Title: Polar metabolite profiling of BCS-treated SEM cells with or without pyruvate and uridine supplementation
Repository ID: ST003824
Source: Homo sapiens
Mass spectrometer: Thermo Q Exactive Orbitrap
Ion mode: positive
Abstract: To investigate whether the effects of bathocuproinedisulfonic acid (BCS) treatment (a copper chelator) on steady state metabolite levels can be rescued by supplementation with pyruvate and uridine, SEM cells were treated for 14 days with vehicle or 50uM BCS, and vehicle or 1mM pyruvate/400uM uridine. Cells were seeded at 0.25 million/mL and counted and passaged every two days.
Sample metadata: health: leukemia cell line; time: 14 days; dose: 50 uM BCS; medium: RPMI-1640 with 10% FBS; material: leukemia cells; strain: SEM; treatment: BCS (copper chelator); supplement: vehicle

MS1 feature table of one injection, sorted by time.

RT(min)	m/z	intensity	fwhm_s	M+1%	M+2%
2.33	251.148	2.5e5	6	-	-
2.33	136.075	2.2e5	13	-	-
2.33	135.116	2.0e5	6	-	-
2.33	201.112	1.9e5	12	-	-
2.33	244.154	1.9e5	16	-	-
2.33	137.059	1.8e5	7	-	-
2.33	179.070	1.8e5	4	-	-
2.33	245.138	1.7e5	6	-	-
2.33	185.117	1.7e5	9	-	-
2.33	296.169	1.6e5	12	-	-
2.33	125.107	1.3e5	9	-	-
2.33	156.101	1.3e5	44	-	-
2.33	128.107	1.2e5	16	-	-
2.33	212.128	1.1e5	15	-	-
2.33	260.148	1.1e5	9	-	-
2.33	199.096	9.1e4	29	-	-
2.33	151.086	9.1e4	10	-	-
2.33	125.096	8.7e4	9	-	-
2.36	177.112	6.3e5	12	-	-
2.36	404.073	5.1e5	6	-	-
2.36	242.174	4.9e5	7	-	-
2.36	470.066	3.6e5	9	47	-
2.36	183.112	2.7e5	12	-	-
2.36	568.988	1.9e5	4	-	-
2.36	160.133	1.7e5	20	-	-
2.36	358.205	1.2e5	6	-	-
2.36	132.102	1.2e5	20	-	-
2.36	229.154	1.0e5	9	-	-
2.36	858.589	7.4e4	9	-	-
2.38	184.133	3.6e5	9	-	-
2.38	129.102	1.8e5	93	-	-
2.38	190.107	1.7e5	127	-	-
2.38	231.170	1.6e5	12	-	-
2.38	283.029	1.4e5	17	-	-
2.38	202.143	1.4e5	42	-	-
2.38	543.065	1.3e5	8	-	-
2.38	153.138	6.8e4	6	-	-
2.41	195.114	1.2e5	14	-	-
2.41	290.093	9.7e4	15	-	-
2.41	215.978	8.9e4	8	-	-
2.41	213.087	8.7e4	14	-	-
2.41	123.040	5.8e4	63	-	-
2.43	139.123	1.7e5	18	-	-
2.43	189.196	8.2e4	93	-	-
2.43	274.201	5.9e4	12	-	-
2.46	139.086	1.6e5	17	-	-
2.46	184.096	4.5e4	15	-	-
2.48	173.128	6.2e4	15	-	-
2.48	531.406	5.8e4	9	-	-
2.51	124.087	2.3e5	155	-	-
2.51	172.071	8.6e4	8	-	-
2.51	187.144	6.0e4	11	-	-
2.53	121.076	2.0e5	12	-	-
2.53	198.052	1.3e5	12	-	-
2.53	227.175	8.6e4	23	-	-
2.53	244.128	7.7e4	18	-	-
2.53	248.169	6.0e4	17	-	-
2.56	181.026	4.7e5	11	-	-
2.56	149.071	3.0e5	14	-	-
2.56	124.075	2.5e5	14	-	-
2.56	214.107	1.3e5	18	-	-
2.56	222.052	1.2e5	12	-	-
2.56	270.096	1.0e5	12	-	-
2.56	160.075	8.2e4	24	-	-
2.56	515.411	7.3e4	91	-	-
2.56	239.078	6.0e4	9	-	-
2.56	123.091	5.6e4	48	-	-
2.56	817.699	4.8e4	17	-	-
2.56	242.211	4.6e4	15	-	-
2.58	172.096	2.6e5	18	-	-
2.61	210.012	1.2e5	27	-	-
2.61	169.097	9.4e4	38	-	-
2.61	169.133	8.9e4	18	-	-
2.63	258.096	6.8e4	15	-	-
2.63	267.195	4.5e4	9	-	-
2.63	537.165	4.5e4	69	-	-
2.63	201.123	4.1e4	21	-	-
2.66	213.123	5.0e4	35	-	-
2.68	332.329	5.8e5	24	27	-
2.68	208.015	3.4e5	27	-	-
2.68	360.360	7.4e4	32	-	-
2.68	173.092	6.4e4	12	-	-
2.68	461.205	5.2e4	30	-	-
2.68	115.075	4.4e4	47	-	-
2.71	127.050	2.5e5	12	-	-
2.71	188.055	1.7e5	18	-	-
2.71	125.071	1.6e5	96	-	-
2.71	158.081	6.7e4	42	-	-
2.71	175.148	6.4e4	65	-	-
2.71	229.070	6.1e4	9	-	-
2.71	299.950	5.8e4	15	-	-
2.71	116.016	5.6e4	12	-	-
2.73	89.059	5.8e5	17	-	-
2.73	170.044	3.0e5	15	-	-
2.73	110.060	7.6e4	15	-	-
2.73	365.204	5.5e4	59	-	-
2.73	111.091	5.2e4	77	-	-
2.73	531.406	5.0e4	42	-	-
2.73	147.080	4.1e4	32	-	-
2.73	116.107	4.1e4	17	-	-
2.76	268.960	3.9e5	47	-	-
2.76	234.076	2.5e5	60	-	-
2.76	151.090	6.5e4	12	-	-
2.76	214.071	5.8e4	21	-	-
2.76	283.189	4.4e4	24	-	-
2.78	269.099	4.9e5	128	-	-
2.78	124.063	2.0e5	14	-	-
2.78	165.048	1.2e5	14	-	-
2.78	343.293	5.2e4	69	-	-
2.78	514.929	4.7e4	38	-	-
2.78	227.127	4.6e4	51	-	-
2.78	95.060	4.5e4	9	-	-
2.78	214.252	4.2e4	14	-	-
2.81	130.086	4.5e5	21	-	-
2.81	568.988	1.6e5	23	26	-
2.81	206.138	1.5e5	18	-	-
2.81	228.047	6.7e4	14	-	-
2.81	300.143	4.8e4	17	-	-
2.81	294.053	4.4e4	11	-	-
2.81	246.133	4.4e4	41	-	-
2.83	366.073	2.7e5	27	16	-
2.83	100.075	2.4e5	51	-	-
2.83	157.169	2.1e5	65	-	-
2.83	86.060	1.1e5	92	-	-
2.83	131.081	9.6e4	14	-	-
2.83	193.158	8.7e4	94	-	-
2.83	207.123	6.2e4	80	-	-
2.83	203.062	5.8e4	124	-	-
2.83	358.205	4.1e4	14	-	-
2.86	432.037	1.5e5	24	-	-
2.86	206.066	8.7e4	17	-	-
2.86	171.076	5.3e4	18	-	-
2.86	136.100	4.9e4	9	-	-
2.86	293.195	4.5e4	53	-	-
2.86	155.117	4.1e4	17	-	-
2.88	296.097	5.2e5	15	9	79
2.88	523.078	1.9e5	27	36	-
2.88	543.065	1.6e5	24	30	-
2.88	284.933	8.3e4	45	-	-
2.88	299.086	7.8e4	14	-	-
2.88	433.028	6.0e4	23	-	-
2.88	294.115	5.0e4	56	-	-
2.88	153.138	4.6e4	8	-	-
2.91	96.044	1.8e5	9	-	-
2.91	202.107	8.4e4	24	-	-
2.91	140.107	4.9e4	33	-	-
2.94	265.070	3.0e5	12	18	-
2.94	197.044	1.4e5	21	-	-
2.94	213.087	1.1e5	17	-	-
2.94	132.065	6.3e4	14	-	-
2.94	155.070	4.8e4	56	-	-
2.94	175.096	4.6e4	15	-	-
2.94	207.137	4.4e4	21	-	-
2.96	201.087	5.6e5	8	-	-
2.96	202.180	3.0e5	21	-	-
2.96	149.071	3.0e5	35	-	-
2.96	208.154	2.4e5	15	-	-
2.96	137.071	1.3e5	17	-	-
2.96	128.051	1.0e5	8	-	-
2.96	314.179	1.0e5	48	-	-
2.96	89.071	5.6e4	12	-	-
2.96	72.044	5.3e4	14	-	-
2.96	174.076	5.3e4	23	-	-
2.96	230.149	4.8e4	14	-	-
2.96	217.092	4.6e4	15	-	-
2.96	97.076	4.1e4	8	-	-
2.99	256.092	2.8e5	17	-	-
2.99	142.086	1.6e5	26	-	-
2.99	74.060	1.5e5	29	-	-
2.99	118.050	1.5e5	11	-	-
2.99	190.097	1.3e5	27	-	-
2.99	159.112	1.2e5	15	-	-
2.99	180.065	8.8e4	24	-	-
2.99	134.081	7.9e4	21	-	-
2.99	157.097	5.8e4	39	-	-
2.99	243.133	4.1e4	20	-	-
2.99	215.102	4.1e4	32	-	-
3.01	355.061	1.9e5	15	19	-
3.01	184.096	4.6e4	20	-	-
3.04	83.060	5.5e5	15	-	-
3.06	158.117	5.7e5	15	8	-
3.06	248.077	2.9e5	15	-	-
3.06	146.980	2.6e5	44	-	-
3.06	128.143	1.5e5	99	-	-
3.06	355.979	5.4e4	11	-	-
3.06	267.195	4.4e4	24	-	-
3.06	214.143	4.2e4	24	-	-
3.09	475.072	1.4e5	20	-	-
3.09	200.055	1.1e5	18	-	-
3.09	271.091	6.9e4	21	-	-
3.09	537.019	6.4e4	39	-	-
3.09	218.080	5.6e4	23	-	-
3.09	115.050	4.0e4	20	-	-
3.11	90.055	9.1e4	15	-	-
3.11	235.059	5.4e4	11	-	-
3.14	504.886	6.5e4	17	-	-
3.16	288.191	1.7e5	21	-	-
3.16	156.065	1.2e5	44	-	-
3.16	761.983	1.1e5	26	33	-
3.16	216.050	6.4e4	14	-	-
